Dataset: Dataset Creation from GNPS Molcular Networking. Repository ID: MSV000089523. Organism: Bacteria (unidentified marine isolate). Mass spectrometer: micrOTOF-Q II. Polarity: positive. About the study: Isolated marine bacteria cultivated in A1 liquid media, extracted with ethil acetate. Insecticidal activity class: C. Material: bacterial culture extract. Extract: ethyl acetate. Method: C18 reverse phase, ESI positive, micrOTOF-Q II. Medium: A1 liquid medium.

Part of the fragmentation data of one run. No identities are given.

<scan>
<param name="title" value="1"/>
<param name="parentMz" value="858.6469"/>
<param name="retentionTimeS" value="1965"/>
<MZ>95.0777 111.1133 117.0876 133.0841 327.1946 340.3398 383.3026 428.4144 441.2498 485.3000 591.3461 649.3737 684.1870 793.7666 798.6278 801.4824 829.1235 841.6371 842.6216 843.6326 854.8243 858.6445</MZ>
<abundance>0.088 0.190 0.138 0.179 0.121 0.093 0.096 0.066 0.164 0.074 0.107 0.073 0.077 0.091 0.074 0.070 0.071 0.261 1.000 0.557 0.077 0.825</abundance>
</scan>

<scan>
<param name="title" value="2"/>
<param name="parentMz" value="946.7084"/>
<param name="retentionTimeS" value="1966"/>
<MZ>103.0652 133.0806 138.1313 220.7938 305.1603 319.1217 320.7651 336.7389 375.8419 391.2203 438.1549 446.9341 472.4124 495.3012 542.5787 550.5195 603.2859 604.3723 760.7335 885.7765 932.6214 942.1486</MZ>
<abundance>0.836 0.345 0.746 0.400 0.691 0.691 1.000 0.382 0.382 0.364 0.491 0.400 0.618 0.673 0.600 0.764 0.673 0.327 0.400 0.636 0.818 0.345</abundance>
</scan>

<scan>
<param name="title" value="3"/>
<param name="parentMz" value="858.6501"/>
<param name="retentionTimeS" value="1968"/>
<MZ>95.0749 96.0856 109.0976 117.0858 133.0834 309.1864 339.3160 340.3321 354.2174 383.3497 384.3544 442.2673 485.2920 529.3142 592.3799 712.9223 841.6345 842.6176 843.6202 844.6302 855.0856 858.6481</MZ>
<abundance>0.064 0.131 0.172 0.073 0.248 0.096 0.157 0.051 0.071 0.130 0.102 0.053 0.064 0.055 0.068 0.052 0.202 1.000 0.513 0.166 0.052 0.892</abundance>
</scan>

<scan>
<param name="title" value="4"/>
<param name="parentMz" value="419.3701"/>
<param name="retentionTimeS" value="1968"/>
<MZ>105.0795 106.0650 120.0452 121.0891 129.0855 259.2214 266.1854 269.2317 277.2159 278.2196 285.2724 295.2193 299.2427 303.1201 315.2859 344.1613 365.3104 366.2978 388.2869 401.2850 416.4245 417.2632</MZ>
<abundance>0.375 0.350 0.375 0.267 0.325 0.458 0.267 0.375 1.000 0.267 0.358 0.675 0.308 0.275 0.200 0.342 0.642 0.308 0.250 0.342 0.358 0.208</abundance>
</scan>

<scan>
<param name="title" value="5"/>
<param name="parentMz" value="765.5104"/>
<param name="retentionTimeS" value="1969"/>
<MZ>91.0474 107.0752 130.1495 265.1504 267.0880 283.1737 297.2354 301.1109 311.2904 343.7503 344.7429 388.2577 488.3114 507.3858 651.4414 665.8205 669.4235 670.4410 675.4973 762.4808 763.5776 765.5123</MZ>
<abundance>0.018 0.018 0.018 0.013 0.015 0.013 0.013 0.014 0.030 0.017 0.015 0.020 0.017 0.013 0.014 0.016 0.025 0.025 0.020 0.018 0.026 1.000</abundance>
</scan>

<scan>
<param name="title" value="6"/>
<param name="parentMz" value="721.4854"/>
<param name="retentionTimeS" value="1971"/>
<MZ>107.1109 109.1254 117.0898 123.0749 262.1877 283.2676 291.2407 299.7224 311.3072 327.3905 374.2393 379.2686 380.3359 480.0248 497.3948 558.4089 572.4510 633.4540 675.5825 718.6216 719.5623 721.4814</MZ>
<abundance>0.015 0.012 0.011 0.015 0.015 0.013 0.011 0.012 0.020 0.017 0.012 0.013 0.015 0.013 0.012 0.015 0.014 0.013 0.012 0.016 0.040 1.000</abundance>
</scan>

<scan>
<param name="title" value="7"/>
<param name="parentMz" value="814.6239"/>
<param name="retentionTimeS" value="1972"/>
<MZ>95.0826 97.0977 109.1027 111.1131 117.0881 133.0828 309.1888 339.3253 340.3286 353.2050 371.2219 383.3488 384.3509 397.2395 441.2646 547.3217 797.5948 798.5988 798.8632 799.6035 800.5946 814.6196</MZ>
<abundance>0.022 0.019 0.012 0.026 0.030 0.067 0.025 0.046 0.025 0.014 0.017 0.032 0.042 0.015 0.014 0.027 0.193 0.350 0.013 0.085 0.029 1.000</abundance>
</scan>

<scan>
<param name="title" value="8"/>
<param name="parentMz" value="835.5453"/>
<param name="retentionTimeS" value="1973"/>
<MZ>107.0792 294.1906 299.0822 315.1492 366.1983 377.1806 387.2885 408.3922 415.0197 441.2802 465.3259 490.7112 613.4322 658.9773 672.4489 703.5308 728.5861 732.4947 737.4982 773.4975 794.8475 804.6439</MZ>
<abundance>0.508 0.881 0.424 0.542 0.491 0.627 1.000 0.745 0.610 0.644 0.627 0.491 0.491 0.508 0.525 0.491 0.475 0.542 0.440 0.661 0.542 0.542</abundance>
</scan>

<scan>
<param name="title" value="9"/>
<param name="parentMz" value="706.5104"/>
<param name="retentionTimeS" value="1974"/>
<MZ>256.1846 314.3148 321.2014 344.2323 433.3721 434.3755 461.3690 479.3991 560.4405 578.4459 580.4088 642.5079 663.5424 674.5025 690.5196 691.5324 692.5363 694.5414 703.5695 704.0353 704.4961 706.5114</MZ>
<abundance>0.022 0.030 0.043 0.024 0.063 0.026 0.067 0.033 0.048 0.162 0.026 0.027 0.060 0.028 0.043 0.263 0.168 0.022 0.073 0.023 0.102 1.000</abundance>
</scan>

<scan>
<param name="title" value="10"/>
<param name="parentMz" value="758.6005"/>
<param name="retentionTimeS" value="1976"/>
<MZ>89.0533 107.0713 117.0913 279.2671 283.2663 299.7233 301.2669 305.2438 325.0686 331.2085 339.2304 383.3212 398.3866 407.3414 419.3499 461.3007 477.3798 535.4180 657.9877 739.6159 756.6033 758.5932</MZ>
<abundance>0.009 0.013 0.034 0.010 0.012 0.011 0.043 0.010 0.010 0.009 0.015 0.009 0.009 0.012 0.010 0.014 0.014 0.012 0.011 0.009 0.014 1.000</abundance>
</scan>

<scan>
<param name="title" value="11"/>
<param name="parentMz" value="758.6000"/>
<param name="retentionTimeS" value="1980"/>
<MZ>117.0852 128.1534 133.0843 268.2147 297.2675 301.2715 302.2781 306.7364 335.7575 345.2990 415.1485 451.3746 477.3671 478.3698 483.3538 495.3978 535.4204 710.4130 726.5565 755.5997 756.5932 758.5955</MZ>
<abundance>0.008 0.006 0.010 0.006 0.006 0.041 0.006 0.010 0.006 0.011 0.006 0.008 0.013 0.007 0.010 0.017 0.013 0.005 0.005 0.006 0.008 1.000</abundance>
</scan>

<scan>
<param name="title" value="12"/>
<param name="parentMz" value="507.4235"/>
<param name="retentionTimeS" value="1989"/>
<MZ>102.1231 117.0522 126.0558 131.1735 368.1158 382.3623 391.3338 392.0454 405.3670 411.3124 419.2121 421.3770 430.4305 455.2709 462.1524 463.2997 464.3905 465.1574 489.3303 491.3882 505.3161 507.4305</MZ>
<abundance>0.597 0.681 0.625 0.069 0.583 0.472 1.000 0.139 0.444 0.389 0.333 0.431 0.472 0.472 0.458 0.583 0.528 0.389 0.667 0.403 0.528 0.764</abundance>
</scan>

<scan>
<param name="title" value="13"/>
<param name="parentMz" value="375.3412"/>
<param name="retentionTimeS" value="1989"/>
<MZ>75.9103 90.9707 103.0690 106.0348 128.1357 134.9658 138.1238 151.8358 239.2395 290.1643 296.1260 297.2476 315.1131 362.1263</MZ>
<abundance>0.952 0.238 0.619 1.000 0.952 0.452 0.976 0.667 0.310 0.690 0.310 0.762 0.690 0.405</abundance>
</scan>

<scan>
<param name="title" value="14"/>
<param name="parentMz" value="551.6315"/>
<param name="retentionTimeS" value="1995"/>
<MZ>111.1146 133.0859 283.1747 284.1795 296.3281 298.3450 299.3486 339.3223 383.3481 489.4099 533.4398 534.4442 535.4448 551.6292</MZ>
<abundance>0.013 0.031 0.061 0.011 0.018 0.223 0.054 0.028 0.015 0.011 0.181 0.073 0.014 1.000</abundance>
</scan>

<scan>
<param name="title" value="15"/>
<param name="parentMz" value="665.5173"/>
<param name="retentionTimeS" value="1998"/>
<MZ>115.0711 270.7367 291.2191 297.2667 302.2082 328.8115 330.2231 331.2219 349.2483 350.2522 387.2294 389.2382 407.3006 408.2966 440.3179 444.2873 447.3081 465.3641 505.3288 548.4556 566.4496 637.5226</MZ>
<abundance>0.269 0.308 1.000 0.318 0.279 0.289 0.274 0.532 0.627 0.303 0.299 0.831 0.368 0.363 0.323 0.264 0.657 0.567 0.378 0.378 0.577 0.343</abundance>
</scan>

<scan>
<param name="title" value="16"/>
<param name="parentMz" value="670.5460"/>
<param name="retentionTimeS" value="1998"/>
<MZ>115.0678 117.0859 206.1483 279.1748 301.2723 302.2742 304.3130 345.3062 363.3120 407.3210 447.3684 448.3745 460.2771 465.3826 506.4042 653.5056 667.2062 670.5442</MZ>
<abundance>0.005 0.018 0.006 0.012 0.134 0.019 0.005 0.009 0.006 0.016 0.020 0.020 0.008 0.010 0.009 0.011 0.006 1.000</abundance>
</scan>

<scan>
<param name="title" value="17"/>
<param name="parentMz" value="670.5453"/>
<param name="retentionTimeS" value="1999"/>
<MZ>109.0965 111.1157 117.0873 129.0836 133.0844 236.0874 257.2358 279.1852 301.2730 302.2715 345.3086 389.3181 390.3387 407.3331 408.3433 447.3693 448.3537 465.3787 466.3762 505.4079 506.4042 670.5437</MZ>
<abundance>0.009 0.012 0.010 0.007 0.008 0.007 0.012 0.022 0.165 0.029 0.013 0.009 0.009 0.017 0.012 0.050 0.011 0.016 0.009 0.013 0.007 1.000</abundance>
</scan>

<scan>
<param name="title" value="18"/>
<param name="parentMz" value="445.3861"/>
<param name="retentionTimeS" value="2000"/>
<MZ>77.0536 95.0854 107.0701 109.0977 111.1039 235.9496 299.2214 325.2250 327.9349 341.3108 343.4100 396.8892 404.1432 404.2562 409.3504 411.3568 418.0339 428.9468 429.3671 441.3133 442.3112 443.3446</MZ>
<abundance>0.060 0.185 0.324 0.298 0.298 0.066 0.113 0.219 0.126 0.166 0.073 0.040 0.292 0.205 0.192 0.060 0.265 0.126 0.166 0.079 0.119 1.000</abundance>
</scan>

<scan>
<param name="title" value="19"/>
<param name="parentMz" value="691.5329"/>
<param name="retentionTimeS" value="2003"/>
<MZ>110.0846 127.1144 194.9731 283.2691 311.3421 313.2700 324.7124 330.2509 357.0387 442.2739 447.4024 475.3780 476.3959 572.5281 575.4478 585.4226 592.4655 593.4127 673.5294 688.5068 688.7308 689.5124</MZ>
<abundance>0.232 0.262 0.238 0.311 0.262 0.293 0.281 0.268 0.250 0.323 0.451 1.000 0.604 0.262 0.317 0.244 0.756 0.250 0.427 0.671 0.262 0.793</abundance>
</scan>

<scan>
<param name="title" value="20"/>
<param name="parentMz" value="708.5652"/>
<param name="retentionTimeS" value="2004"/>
<MZ>318.3183 330.2467 331.2352 359.2794 362.3105 399.2586 447.3908 448.3815 475.3861 493.3914 564.4576 574.4635 575.4431 576.4481 592.4622 593.4696 594.4686 663.5443 664.5616 691.5273 692.5408 693.5423</MZ>
<abundance>0.045 0.175 0.046 0.029 0.040 0.048 0.061 0.061 0.171 0.062 0.045 0.043 0.061 0.036 0.333 0.136 0.073 0.112 0.047 1.000 0.304 0.093</abundance>
</scan>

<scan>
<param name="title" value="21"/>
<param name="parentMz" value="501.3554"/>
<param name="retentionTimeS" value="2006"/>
<MZ>102.1189 203.8682 311.6889 327.1123 442.0767 444.2601 454.7311 497.1143 498.7416 498.9860 499.3900 499.6794 501.3499</MZ>
<abundance>0.016 0.011 0.013 0.009 0.007 0.012 0.007 0.007 0.008 0.006 0.041 0.006 1.000</abundance>
</scan>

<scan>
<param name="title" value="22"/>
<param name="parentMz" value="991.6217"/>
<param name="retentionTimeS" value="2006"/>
<MZ>136.0762 158.1107 261.1349 277.1312 311.1349 312.1359 349.1089 421.4677 424.2436 451.3689 452.3661 469.3658 470.3760 479.3647 480.3780 497.3801 498.3842 519.0788 643.4179 765.7714 920.5886 991.6237</MZ>
<abundance>0.184 0.220 0.238 0.296 0.202 0.401 0.181 0.159 0.181 0.451 0.531 0.213 0.314 0.408 0.188 0.343 0.325 0.159 0.220 0.181 0.170 1.000</abundance>
</scan>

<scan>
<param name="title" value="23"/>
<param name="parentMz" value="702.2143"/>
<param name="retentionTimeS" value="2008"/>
<MZ>266.9940 281.0488 285.0093 286.0050 297.0826 299.0664 300.0616 355.0696 356.0689 357.0716 359.0222 360.0320 371.0963 372.0977 373.1021 429.0862 430.0877 431.0875 445.1194 446.1190 447.1178 700.5558</MZ>
<abundance>0.073 0.226 0.247 0.092 0.181 0.314 0.073 0.482 0.100 0.100 0.151 0.078 1.000 0.399 0.175 0.438 0.277 0.066 0.487 0.215 0.124 0.115</abundance>
</scan>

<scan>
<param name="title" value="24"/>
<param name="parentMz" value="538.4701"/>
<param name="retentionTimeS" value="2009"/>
<MZ>101.0584 124.0780 139.1375 143.1021 241.1896 271.2532 272.2795 285.2751 327.2081 329.3081 347.3055 387.3627 413.3722 436.4073 471.3403 476.1014 490.8104 501.1463 509.4000 521.4255 536.5977 538.4766</MZ>
<abundance>0.364 0.564 0.454 0.546 0.382 0.564 0.609 1.000 0.973 0.927 0.346 0.536 0.391 0.327 0.336 0.336 0.346 0.336 0.336 0.500 0.936 0.355</abundance>
</scan>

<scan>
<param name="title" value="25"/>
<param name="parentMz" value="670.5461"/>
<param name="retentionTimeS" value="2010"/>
<MZ>97.1034 106.0585 117.0852 258.1608 301.2758 302.2746 363.3012 389.3241 407.3365 424.3327 447.3673 448.3687 460.2800 465.3603 505.3893 513.7217 523.4302 621.4359 656.6131 661.4413 668.6415 670.5435</MZ>
<abundance>0.009 0.008 0.011 0.010 0.108 0.031 0.019 0.025 0.025 0.009 0.045 0.011 0.014 0.010 0.009 0.008 0.010 0.012 0.008 0.009 0.010 1.000</abundance>
</scan>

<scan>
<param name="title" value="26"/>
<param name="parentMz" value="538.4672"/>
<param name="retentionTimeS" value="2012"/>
<MZ>101.0536 103.0883 113.1376 130.1714 211.9259 271.2652 282.3059 283.2513 284.3408 285.2740 327.1899 329.3044 329.9926 330.3083 331.3018 347.3176 348.4219 393.2705 521.4396 522.0471 536.6003 538.4662</MZ>
<abundance>0.077 0.069 0.059 0.074 0.101 0.394 0.058 0.133 0.088 0.195 0.175 1.000 0.066 0.293 0.077 0.100 0.072 0.059 0.180 0.068 0.351 0.150</abundance>
</scan>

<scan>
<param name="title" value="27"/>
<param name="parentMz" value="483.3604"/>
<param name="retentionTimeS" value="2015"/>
<MZ>103.0780 110.0894 111.1233 148.0975 283.1693 286.2771 316.2966 328.2064 331.3129 391.3316 399.1086 426.2592 449.2220 456.4478 463.3976 465.3720 466.4301 472.3143 480.4408 480.7591 481.3556 483.3589</MZ>
<abundance>0.014 0.013 0.014 0.014 0.017 0.037 0.075 0.012 0.013 0.015 0.012 0.014 0.014 0.015 0.017 0.019 0.012 0.015 0.025 0.012 0.176 1.000</abundance>
</scan>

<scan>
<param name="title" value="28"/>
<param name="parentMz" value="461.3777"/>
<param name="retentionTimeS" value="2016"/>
<MZ>114.9948 123.1203 163.1970 311.3014 313.2835 316.1658 318.2028 337.3671 340.3282 346.8907 347.1814 348.2072 401.9432 423.1436 443.4059 444.3912 445.3778 446.1088 447.4325 458.3401 459.3481 459.4897</MZ>
<abundance>0.147 0.180 0.120 0.633 0.320 0.267 0.220 0.147 0.247 0.227 0.240 0.187 0.127 0.260 0.273 0.107 1.000 0.140 0.427 0.207 0.447 0.533</abundance>
</scan>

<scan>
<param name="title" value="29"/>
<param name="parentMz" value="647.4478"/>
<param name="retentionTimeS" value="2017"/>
<MZ>62.0500 111.0747 117.0979 133.0843 307.2747 308.2561 315.2328 343.1642 354.1971 380.2112 445.2884 459.2697 461.3985 469.3013 516.3932 585.7206 614.4385 615.4885 627.4604 644.4904 645.4836 647.4468</MZ>
<abundance>0.025 0.025 0.022 0.023 0.021 0.033 0.026 0.021 0.026 0.028 0.027 0.028 0.023 0.023 0.023 0.023 0.022 0.022 0.031 0.061 0.085 1.000</abundance>
</scan>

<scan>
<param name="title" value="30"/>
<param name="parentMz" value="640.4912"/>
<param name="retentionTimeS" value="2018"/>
<MZ>105.0650 109.0968 280.2146 285.1020 311.2888 313.2134 313.3077 326.7360 357.3277 371.2114 372.2274 394.9308 462.6857 482.3497 574.4144 595.4724 596.4656 607.5021 621.4823 623.4796 624.5156 640.4954</MZ>
<abundance>0.069 0.094 0.081 0.063 0.122 0.064 0.081 0.078 0.127 0.105 0.107 0.067 0.079 0.066 0.076 0.183 0.097 0.072 0.104 0.398 0.116 1.000</abundance>
</scan>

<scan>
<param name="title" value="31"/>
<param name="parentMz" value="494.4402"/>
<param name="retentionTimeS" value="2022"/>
<MZ>103.0704 107.0795 130.0347 131.1029 283.1931 285.2811 287.2812 288.1128 317.2137 343.3170 358.6710 359.2507 361.3314 406.4418 415.2662 419.3808 429.1385 477.4347 478.4181 483.3600 492.2773 492.4326</MZ>
<abundance>0.265 0.218 0.494 0.206 0.524 0.894 0.223 0.229 0.218 1.000 0.324 0.206 0.312 0.188 0.223 0.188 0.218 0.353 0.329 0.212 0.253 0.200</abundance>
</scan>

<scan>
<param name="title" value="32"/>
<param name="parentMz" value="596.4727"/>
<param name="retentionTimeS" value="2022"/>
<MZ>97.0664 105.0717 109.0896 120.0903 142.0704 178.1108 271.1752 327.2013 336.1568 341.4163 385.3492 386.2722 386.4149 431.3957 455.2814 551.4445 552.2744 577.4660 578.4785 579.4632 580.4877 596.4659</MZ>
<abundance>0.231 0.281 0.275 0.238 0.250 0.294 0.331 1.000 0.256 0.238 0.275 0.256 0.238 0.281 0.306 0.387 0.250 0.306 0.250 0.363 0.238 0.981</abundance>
</scan>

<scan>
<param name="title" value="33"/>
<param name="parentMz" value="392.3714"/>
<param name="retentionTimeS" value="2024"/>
<MZ>89.0528 101.0868 108.0519 116.9615 126.0351 209.0384 277.1389 301.2665 301.8940 318.1956 319.2719 320.7484 322.6636 329.0009 337.9451 349.0597 349.1626 373.1958 375.3657 377.3189 390.2848 392.3727</MZ>
<abundance>0.450 0.438 0.512 0.475 0.412 0.238 0.300 0.512 0.125 0.775 0.950 0.138 0.138 0.375 0.300 0.188 0.138 0.375 1.000 0.425 0.200 0.500</abundance>
</scan>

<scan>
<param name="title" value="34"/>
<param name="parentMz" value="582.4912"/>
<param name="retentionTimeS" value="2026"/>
<MZ>107.0798 111.1140 264.1905 277.0933 283.2621 299.1941 299.3059 301.2751 302.2740 303.2683 312.3262 319.2829 359.3119 371.2188 378.3170 385.1737 432.2846 433.4687 533.3972 565.4626 579.6519 582.4901</MZ>
<abundance>0.034 0.038 0.039 0.029 0.038 0.029 0.056 0.303 0.140 0.042 0.032 0.029 0.099 0.079 0.055 0.032 0.032 0.034 0.032 0.039 0.105 1.000</abundance>
</scan>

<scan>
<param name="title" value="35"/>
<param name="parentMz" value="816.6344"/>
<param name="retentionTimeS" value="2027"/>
<MZ>97.0252 103.0321 133.0903 199.1547 257.2337 275.2354 277.2202 306.7402 320.2206 321.7416 339.3102 349.2433 359.1941 365.7697 409.2656 547.3994 566.6438 705.2773 723.4171 783.5396 801.5781 816.6328</MZ>
<abundance>0.131 0.127 0.185 0.143 0.162 0.131 0.162 0.154 0.193 0.170 0.135 0.212 0.143 0.220 0.162 0.131 0.154 0.178 0.127 0.162 0.398 1.000</abundance>
</scan>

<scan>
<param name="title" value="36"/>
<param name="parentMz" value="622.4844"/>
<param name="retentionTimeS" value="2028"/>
<MZ>114.0598 119.0826 127.0695 186.7728 299.2852 301.2709 311.2819 339.3117 342.7681 345.2857 347.1825 406.2708 453.3768 454.4135 469.3053 577.4427 605.4852 606.4595 609.4684 619.4128 620.7045 622.4835</MZ>
<abundance>0.189 0.198 0.189 0.207 0.392 0.269 0.361 0.414 0.216 0.405 0.198 0.242 0.251 0.220 0.251 0.476 0.758 0.264 0.256 0.656 0.225 1.000</abundance>
</scan>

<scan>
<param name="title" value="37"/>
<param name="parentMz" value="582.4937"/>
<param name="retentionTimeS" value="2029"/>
<MZ>89.0604 97.0986 111.1143 117.0890 131.1160 133.0835 169.1907 257.2424 301.2728 302.2772 303.2870 319.2820 359.3146 360.3179 377.3210 417.3522 435.3570 436.3694 565.4741 579.6652 580.5862 582.4918</MZ>
<abundance>0.008 0.014 0.024 0.012 0.019 0.027 0.015 0.014 0.584 0.108 0.009 0.047 0.082 0.025 0.010 0.024 0.012 0.007 0.013 0.016 0.007 1.000</abundance>
</scan>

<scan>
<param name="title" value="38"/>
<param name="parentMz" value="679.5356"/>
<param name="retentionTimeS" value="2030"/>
<MZ>130.1482 164.0914 307.2469 309.3541 311.2838 336.2765 341.2063 344.2692 345.2415 383.2316 449.3695 450.3726 451.2635 459.2430 467.3733 548.4336 550.4254 566.4478 567.4639 651.5233 676.5002 677.5256</MZ>
<abundance>0.220 0.234 0.368 0.230 0.373 0.306 0.215 0.397 0.277 0.321 0.632 0.464 0.316 0.230 0.287 0.469 0.244 0.388 0.273 0.297 1.000 0.679</abundance>
</scan>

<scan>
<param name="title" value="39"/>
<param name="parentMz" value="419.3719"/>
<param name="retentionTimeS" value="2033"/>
<MZ>103.0771 115.0748 122.0548 277.1985 298.8807 319.1386 340.1983 349.2942 363.2657 365.2957 416.4722 417.2388</MZ>
<abundance>1.000 0.505 0.253 0.187 0.143 0.176 0.714 0.439 0.121 0.352 0.132 0.406</abundance>
</scan>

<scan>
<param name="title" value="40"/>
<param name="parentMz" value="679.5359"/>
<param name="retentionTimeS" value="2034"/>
<MZ>100.0777 110.0940 282.1801 292.3091 344.2575 395.3147 413.2493 421.3734 439.1909 449.3741 450.3576 467.3768 468.3870 520.4398 548.4567 566.4482 567.4540 568.4345 580.4661 651.5493 652.5410 677.4498</MZ>
<abundance>0.082 0.131 0.086 0.104 0.312 0.084 0.091 0.271 0.091 1.000 0.158 0.365 0.112 0.095 0.103 0.741 0.356 0.091 0.144 0.247 0.089 0.099</abundance>
</scan>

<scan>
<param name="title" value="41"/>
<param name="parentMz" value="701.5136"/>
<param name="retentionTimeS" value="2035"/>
<MZ>376.2843 441.3053 443.3516 448.2948 460.7689 489.3588 490.3867 503.3055 504.2917 540.4670 551.4246 558.4176 588.4316 589.4232 590.4237 681.5226 683.5394 684.5350 685.5272 698.5343 699.5230 701.5152</MZ>
<abundance>0.079 0.016 0.044 0.017 0.017 0.153 0.036 0.045 0.017 0.017 0.017 0.050 0.106 0.061 0.028 0.027 0.059 0.018 0.019 0.024 0.036 1.000</abundance>
</scan>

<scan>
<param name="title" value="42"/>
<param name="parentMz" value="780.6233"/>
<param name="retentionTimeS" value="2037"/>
<MZ>101.0704 102.1208 105.0664 109.0965 255.2319 307.2510 308.2555 317.2473 343.2502 359.2966 427.4384 483.2992 539.3636 540.4598 551.4462 612.3512 632.3844 735.4865 736.5401 737.4791 766.5373 767.6173</MZ>
<abundance>0.118 0.130 0.108 0.112 1.000 0.266 0.139 0.118 0.195 0.112 0.139 0.133 0.124 0.115 0.130 0.133 0.108 0.189 0.112 0.136 0.127 0.152</abundance>
</scan>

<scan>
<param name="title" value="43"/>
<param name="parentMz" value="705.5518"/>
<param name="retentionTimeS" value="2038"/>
<MZ>110.0917 300.1888 344.2503 360.2525 371.0901 413.2726 447.3883 448.3966 475.3898 476.3986 493.4132 546.4642 575.4618 592.4625 593.4618 606.5019 663.4556 677.5387 678.5463 702.5081 703.5245 705.5438</MZ>
<abundance>0.161 0.143 0.441 0.139 0.163 0.285 0.298 0.186 0.552 0.203 0.323 0.135 0.257 0.544 0.266 0.272 0.229 0.240 0.182 0.617 0.424 1.000</abundance>
</scan>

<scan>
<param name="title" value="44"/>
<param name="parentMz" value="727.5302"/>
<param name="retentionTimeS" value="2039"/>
<MZ>339.3238 378.2297 402.2923 469.3697 475.3846 485.3846 515.3772 516.3724 568.4568 584.4417 585.4495 614.4471 615.4423 628.4584 629.4780 630.4852 679.5693 707.5577 708.5389 711.5811 712.5472 727.5299</MZ>
<abundance>0.018 0.020 0.057 0.027 0.017 0.014 0.235 0.059 0.021 0.040 0.015 0.165 0.076 0.039 0.041 0.015 0.017 0.029 0.017 0.025 0.026 1.000</abundance>
</scan>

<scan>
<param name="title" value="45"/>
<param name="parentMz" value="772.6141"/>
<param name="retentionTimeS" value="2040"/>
<MZ>107.0428 111.0912 133.0831 251.1304 261.2258 275.2339 292.2332 300.2981 301.2790 314.2545 324.1989 325.2619 345.2896 365.2303 451.3650 455.3297 492.3854 513.3906 689.9045 757.4243 757.6264 772.6120</MZ>
<abundance>0.021 0.020 0.044 0.021 0.021 0.022 0.021 0.018 0.033 0.025 0.036 0.025 0.018 0.023 0.029 0.021 0.030 0.020 0.026 0.020 0.019 1.000</abundance>
</scan>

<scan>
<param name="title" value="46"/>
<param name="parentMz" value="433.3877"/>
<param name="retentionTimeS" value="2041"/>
<MZ>51.9515 103.0696 113.1316 244.1260 257.1575 261.0700 270.9444 271.1035 271.2620 277.2288 321.1335 323.1956 323.9131 329.3075 355.2260 366.2324 392.3537 415.6812 431.1786 431.3460</MZ>
<abundance>0.255 0.439 0.061 0.428 0.255 0.184 0.153 0.112 1.000 0.367 0.439 0.500 0.163 0.643 0.255 0.275 0.224 0.245 0.459 0.500</abundance>
</scan>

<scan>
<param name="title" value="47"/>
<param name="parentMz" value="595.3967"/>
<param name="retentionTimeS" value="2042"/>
<MZ>95.0817 151.1576 259.1093 279.2279 297.3092 311.2713 312.2890 327.1866 330.3023 339.3227 341.3335 363.2738 365.2298 366.2714 385.3931 496.3259 577.4336 578.4730 579.4777 589.4504 593.5089 593.6542</MZ>
<abundance>0.463 0.463 0.476 0.354 0.402 0.476 0.476 0.463 0.378 1.000 0.512 0.451 0.671 0.476 0.402 0.549 0.561 0.463 0.720 0.354 0.549 0.671</abundance>
</scan>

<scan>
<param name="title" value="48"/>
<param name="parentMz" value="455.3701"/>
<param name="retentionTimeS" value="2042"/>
<MZ>105.0643 178.2217 236.2454 305.9501 400.2195 402.2586 435.6857 438.3806 451.8079 452.8752 453.0192 453.1857 453.3584 453.5220 453.7509 455.3710</MZ>
<abundance>0.044 0.026 0.017 0.018 0.012 0.016 0.010 0.014 0.005 0.015 0.008 0.016 0.173 0.018 0.005 1.000</abundance>
</scan>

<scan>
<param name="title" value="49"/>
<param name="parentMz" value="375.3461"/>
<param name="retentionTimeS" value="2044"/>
<MZ>126.9787 147.1054 282.2210 297.2314 306.1470 373.1794</MZ>
<abundance>0.181 0.569 0.472 1.000 0.181 0.528</abundance>
</scan>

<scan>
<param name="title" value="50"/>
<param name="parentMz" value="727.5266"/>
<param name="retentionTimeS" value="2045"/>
<MZ>265.1486 311.2952 402.3103 469.3820 470.3831 485.3907 515.3806 516.3851 538.4349 568.4247 585.4181 614.4460 615.4563 628.4785 685.4266 687.4432 697.5201 707.5637 711.5609 724.6208 725.6027 727.5323</MZ>
<abundance>0.026 0.037 0.060 0.042 0.019 0.026 0.139 0.069 0.020 0.024 0.034 0.177 0.079 0.045 0.028 0.022 0.025 0.035 0.035 0.024 0.019 1.000</abundance>
</scan>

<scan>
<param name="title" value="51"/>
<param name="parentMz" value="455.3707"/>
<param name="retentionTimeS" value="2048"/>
<MZ>137.0995 200.9725 274.2991 309.1875 339.3381 347.2533 351.0906 366.6586 368.7375 371.1646 413.1056 419.3926 452.8516 453.2249 453.3526 455.3692</MZ>
<abundance>0.006 0.007 0.008 0.006 0.007 0.007 0.009 0.005 0.006 0.028 0.006 0.008 0.006 0.012 0.233 1.000</abundance>
</scan>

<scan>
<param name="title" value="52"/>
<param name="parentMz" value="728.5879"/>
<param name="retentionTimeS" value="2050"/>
<MZ>265.1404 301.2687 302.2763 311.2891 389.3302 402.2936 407.3426 447.3719 469.3701 515.3748 516.3757 517.3837 568.4419 584.4405 585.4507 595.4607 614.4462 615.4615 709.5211 711.5698 712.5751 726.4986</MZ>
<abundance>0.113 0.510 0.220 0.107 0.149 0.149 0.214 0.228 0.169 1.000 0.414 0.126 0.228 0.205 0.101 0.091 0.665 0.150 0.126 0.184 0.163 0.206</abundance>
</scan>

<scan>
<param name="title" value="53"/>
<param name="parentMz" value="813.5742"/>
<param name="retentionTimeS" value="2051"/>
<MZ>133.0770 253.1100 265.2141 278.9946 291.2066 297.3035 318.3355 358.7724 377.8073 385.3534 399.2338 421.8145 443.8336 447.2930 491.4130 495.1024 591.5265 625.5358 636.5104 651.4547 737.5256 741.5746</MZ>
<abundance>0.483 0.406 0.659 0.417 0.450 0.439 0.472 0.561 0.406 0.758 0.494 0.648 0.604 1.000 0.385 0.428 0.406 0.615 0.396 0.637 0.396 0.461</abundance>
</scan>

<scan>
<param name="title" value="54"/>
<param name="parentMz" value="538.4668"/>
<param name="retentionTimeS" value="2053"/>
<MZ>89.0599 103.0708 115.0701 131.1011 257.2462 267.2672 282.2721 315.2870 316.2888 321.2533 327.1912 333.3003 373.3333 374.3433 391.3439 397.2646 398.2398 431.3646 521.4458 522.4426 536.6098 538.4677</MZ>
<abundance>0.022 0.016 0.039 0.102 0.058 0.016 0.038 1.000 0.217 0.029 0.018 0.052 0.185 0.034 0.016 0.020 0.023 0.016 0.037 0.015 0.044 0.936</abundance>
</scan>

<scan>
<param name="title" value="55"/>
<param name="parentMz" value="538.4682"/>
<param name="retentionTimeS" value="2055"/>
<MZ>103.0712 111.1203 117.0866 131.1064 132.1059 257.2469 271.2583 281.3000 282.2769 286.3121 313.7593 315.1488 315.2877 316.2912 317.2943 327.1901 373.3273 374.3355 431.3632 521.4365 536.6013 538.4637</MZ>
<abundance>0.012 0.014 0.017 0.100 0.016 0.098 0.012 0.011 0.016 0.013 0.011 0.011 0.888 0.224 0.041 0.025 0.107 0.050 0.022 0.019 0.040 1.000</abundance>
</scan>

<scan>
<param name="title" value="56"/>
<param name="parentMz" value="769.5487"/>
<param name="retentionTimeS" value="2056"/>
<MZ>133.0847 274.1804 297.1920 307.2673 311.2661 315.2340 333.7839 341.3285 342.3463 355.7853 377.2091 385.3579 397.2344 441.2686 443.2592 573.3382 634.8937 723.4617 755.5850 761.0042 762.0251 766.5270</MZ>
<abundance>1.000 0.407 0.302 0.402 0.296 0.286 0.256 0.553 0.312 0.296 0.261 0.256 0.276 0.342 0.332 0.281 0.397 0.271 0.542 0.327 0.402 0.286</abundance>
</scan>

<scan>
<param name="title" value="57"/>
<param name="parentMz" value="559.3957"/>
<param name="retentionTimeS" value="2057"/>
<MZ>103.0341 109.0679 288.8345 305.2005 325.2547 338.3472 369.2162 417.1933 447.3982 456.2422 485.3275 493.4991 499.4090 515.1707 516.4778 538.2015 539.4034 556.4237 556.5682 556.7419 557.4473 559.3928</MZ>
<abundance>0.015 0.016 0.011 0.016 0.013 0.030 0.015 0.010 0.010 0.011 0.016 0.010 0.012 0.014 0.010 0.014 0.015 0.030 0.018 0.011 0.055 1.000</abundance>
</scan>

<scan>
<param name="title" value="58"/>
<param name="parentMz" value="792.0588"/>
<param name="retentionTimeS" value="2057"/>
<MZ>93.0578 119.0922 130.1497 254.1428 268.1896 271.7010 274.1870 276.2150 301.2311 341.3395 353.2079 377.2092 394.2202 397.2751 421.2216 450.2553 457.1913 513.3733 562.3508 666.4468 783.5848 792.0519</MZ>
<abundance>0.385 0.487 1.000 0.402 0.487 0.419 0.436 0.376 0.479 0.957 0.376 0.684 0.573 0.376 0.436 0.513 0.427 0.479 0.367 0.367 0.385 0.786</abundance>
</scan>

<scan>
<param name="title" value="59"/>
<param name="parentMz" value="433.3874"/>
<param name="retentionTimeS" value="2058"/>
<MZ>69.0190 138.9751 144.1849 222.9507 263.1643 271.2570 283.1284 312.0973 396.3850 413.3680 430.0118 431.4084</MZ>
<abundance>0.317 0.488 0.342 0.366 0.878 0.781 0.610 1.000 0.854 0.390 0.317 0.195</abundance>
</scan>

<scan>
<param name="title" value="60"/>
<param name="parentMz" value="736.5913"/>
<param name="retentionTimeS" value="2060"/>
<MZ>109.0925 255.2284 273.1876 289.9431 291.2163 295.2085 307.1414 309.2694 311.3181 313.7211 339.7177 341.3399 454.2907 563.7992 609.3619 693.4054 711.6176 721.4337 733.5445 733.8254 734.5446 736.5818</MZ>
<abundance>0.050 0.173 0.034 0.034 0.058 0.053 0.045 0.043 0.036 0.062 0.042 0.060 0.034 0.038 0.039 0.039 0.037 0.039 0.708 0.052 1.000 0.562</abundance>
</scan>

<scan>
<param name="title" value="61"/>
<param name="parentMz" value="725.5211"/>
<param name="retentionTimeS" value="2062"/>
<MZ>117.0880 133.0802 262.2453 295.6843 296.1783 301.2697 311.2820 341.3405 342.7027 385.3634 421.8280 442.2831 447.3664 546.5145 590.8424 591.3733 708.5704 709.5756 711.5698 717.0052 717.4956 719.4893</MZ>
<abundance>0.262 0.453 0.229 0.250 0.344 0.846 0.236 0.695 0.230 0.430 0.236 0.203 0.348 0.483 0.332 0.219 0.525 0.309 0.338 1.000 0.496 0.295</abundance>
</scan>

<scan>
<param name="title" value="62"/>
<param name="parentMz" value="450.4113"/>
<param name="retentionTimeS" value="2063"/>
<MZ>91.0490 102.1227 113.1314 117.0909 127.1447 282.2130 299.2929 300.2911 305.2886 311.2108 317.3071 318.3030 341.3200 357.1118 357.3271 358.3395 371.0005 371.1814 397.3353 433.3880 434.3823 435.3792</MZ>
<abundance>0.050 0.037 0.037 0.264 0.059 0.066 0.832 0.105 0.078 0.047 0.105 0.062 0.040 0.064 0.165 0.046 0.034 0.075 0.035 1.000 0.100 0.049</abundance>
</scan>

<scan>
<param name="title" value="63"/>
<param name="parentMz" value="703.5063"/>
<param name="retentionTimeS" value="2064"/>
<MZ>117.0868 133.0835 265.1651 295.6835 297.3156 309.1843 317.6926 341.3338 355.7804 358.2529 378.3070 385.3654 421.2406 540.4403 569.3468 663.4731 694.9885 695.4671 695.9952 700.5474 701.5154 703.5003</MZ>
<abundance>0.392 0.652 0.434 0.372 0.280 0.295 0.292 0.773 0.295 0.274 0.286 0.982 0.457 0.481 0.578 0.277 0.499 0.504 0.357 0.298 0.289 1.000</abundance>
</scan>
